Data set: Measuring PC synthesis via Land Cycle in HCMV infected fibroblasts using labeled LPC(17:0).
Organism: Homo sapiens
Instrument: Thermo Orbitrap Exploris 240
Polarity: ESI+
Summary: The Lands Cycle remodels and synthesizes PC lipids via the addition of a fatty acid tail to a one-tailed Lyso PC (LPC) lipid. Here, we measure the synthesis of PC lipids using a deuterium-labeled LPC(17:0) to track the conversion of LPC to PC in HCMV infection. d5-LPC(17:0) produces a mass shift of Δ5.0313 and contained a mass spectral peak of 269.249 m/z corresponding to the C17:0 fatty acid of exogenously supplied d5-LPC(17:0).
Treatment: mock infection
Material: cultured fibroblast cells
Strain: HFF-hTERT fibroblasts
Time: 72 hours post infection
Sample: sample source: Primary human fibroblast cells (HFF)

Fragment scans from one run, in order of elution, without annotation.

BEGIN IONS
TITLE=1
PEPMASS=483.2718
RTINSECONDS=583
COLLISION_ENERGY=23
69.031 30
89.060 49
107.967 38
128.894 33
133.086 54
155.822 37
399.178 58
399.923 32
436.663 35
467.358 100
END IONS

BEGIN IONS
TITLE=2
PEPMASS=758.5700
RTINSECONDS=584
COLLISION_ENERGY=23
184.073 100
221.085 14
239.095 17
281.051 27
299.062 73
300.063 10
355.070 33
359.029 28
415.037 28
429.089 41
430.090 12
503.107 35
504.109 10
758.568 19
END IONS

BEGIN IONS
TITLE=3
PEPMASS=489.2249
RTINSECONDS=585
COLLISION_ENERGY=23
58.985 1
175.953 1
202.066 3
219.173 1
247.041 1
264.243 1
377.188 1
400.984 2
433.249 3
489.225 100
END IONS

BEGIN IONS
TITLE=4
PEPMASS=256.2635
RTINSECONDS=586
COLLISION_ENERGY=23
256.263 100
END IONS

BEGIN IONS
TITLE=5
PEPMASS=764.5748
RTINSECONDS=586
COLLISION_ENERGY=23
85.101 5
102.128 100
202.066 5
579.529 4
607.391 13
663.453 18
END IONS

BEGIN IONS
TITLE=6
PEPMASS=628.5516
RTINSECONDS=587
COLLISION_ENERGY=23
73.034 70
153.900 63
202.066 100
245.255 58
251.167 58
306.836 66
395.069 73
END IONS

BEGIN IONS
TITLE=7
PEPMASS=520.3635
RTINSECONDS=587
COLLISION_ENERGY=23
72.011 85
85.929 71
93.003 85
120.843 78
138.950 65
156.148 78
184.930 71
284.075 75
300.064 100
340.375 83
415.072 90
END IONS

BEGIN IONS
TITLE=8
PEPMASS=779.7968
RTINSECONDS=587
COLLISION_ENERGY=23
89.124 94
92.630 100
98.500 90
397.758 89
END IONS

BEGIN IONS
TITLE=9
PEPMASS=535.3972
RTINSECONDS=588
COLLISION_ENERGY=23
101.037 2
109.902 2
281.050 2
299.062 3
535.397 100
END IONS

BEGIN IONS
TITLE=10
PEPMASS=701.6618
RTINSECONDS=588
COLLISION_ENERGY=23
100.100 1
165.042 2
206.967 2
389.662 2
516.971 2
609.128 2
616.018 2
682.622 2
701.660 100
END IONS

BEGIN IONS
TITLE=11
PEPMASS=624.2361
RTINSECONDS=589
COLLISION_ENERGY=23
99.963 55
134.928 68
165.106 62
202.089 100
239.095 58
259.307 56
295.103 64
323.680 58
411.415 57
474.015 58
554.076 65
END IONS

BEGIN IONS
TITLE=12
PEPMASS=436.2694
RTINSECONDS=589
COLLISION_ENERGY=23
65.011 98
153.180 95
203.182 85
286.755 83
375.060 100
413.760 95
END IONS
